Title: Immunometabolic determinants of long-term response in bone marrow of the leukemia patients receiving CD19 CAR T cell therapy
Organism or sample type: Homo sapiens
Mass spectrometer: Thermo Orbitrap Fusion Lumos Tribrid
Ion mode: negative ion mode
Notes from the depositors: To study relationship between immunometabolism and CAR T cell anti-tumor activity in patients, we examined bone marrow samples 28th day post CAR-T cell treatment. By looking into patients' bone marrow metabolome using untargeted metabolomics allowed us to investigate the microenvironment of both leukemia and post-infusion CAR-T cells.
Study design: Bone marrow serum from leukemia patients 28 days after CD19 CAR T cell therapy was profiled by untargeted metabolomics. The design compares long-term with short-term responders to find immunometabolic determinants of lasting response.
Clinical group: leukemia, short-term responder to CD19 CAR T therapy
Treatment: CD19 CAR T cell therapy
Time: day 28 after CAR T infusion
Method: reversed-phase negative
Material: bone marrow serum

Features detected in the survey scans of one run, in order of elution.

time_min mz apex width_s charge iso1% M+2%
0.04 562.7271 1.1e6 3 1 25 31
0.04 189.9317 8.3e5 8 1 11 38
0.04 708.6581 7.6e5 3 1 33 33
0.04 105.9359 5.3e5 7 - - -
0.04 780.5879 3.6e5 3 - - -
0.04 488.7660 3.2e5 3 - - -
0.04 618.7648 2.6e5 4 - - -
0.04 706.6621 2.3e5 3 - - -
0.04 817.5777 2.2e5 3 - - -
0.04 707.6609 2.1e5 3 - - -
0.04 387.8424 2.1e5 3 - - -
0.04 270.8661 1.9e5 8 - - -
0.04 578.7226 1.8e5 4 - - -
0.04 566.7223 1.7e5 8 - - -
0.04 101.9519 1.7e5 8 - - -
0.05 123.9464 1.2e6 8 - - -
0.05 466.8170 4.6e5 4 - - -
0.05 414.8017 4.5e5 4 - - -
0.05 560.7317 2.4e5 4 - - -
0.05 561.7310 2.2e5 3 - - -
0.05 341.8363 2.1e5 4 - - -
0.05 654.6789 2.0e5 3 - - -
0.05 304.9091 1.9e5 10 - - -
0.05 544.6906 1.7e5 4 - - -
0.06 342.8713 3.4e5 11 - - -
0.06 415.8008 3.4e5 5 - - -
0.06 408.8233 3.1e5 6 - - -
0.06 472.7607 3.1e5 5 1 19 48
0.06 318.8676 3.0e5 11 - - -
0.06 464.7984 2.0e5 11 - - -
0.07 326.8302 1.2e6 7 1 10 34
0.07 599.7175 8.6e5 7 1 21 27
0.07 258.9158 5.2e5 12 - - -
0.07 320.8866 5.1e5 10 - - -
0.07 343.8703 2.9e5 12 - - -
0.07 472.8338 2.8e5 7 - - -
0.07 348.8436 2.5e5 13 - - -
0.07 597.7218 2.1e5 7 - - -
0.07 298.8352 1.9e5 5 - - -
0.08 136.9098 6.6e5 13 - - -
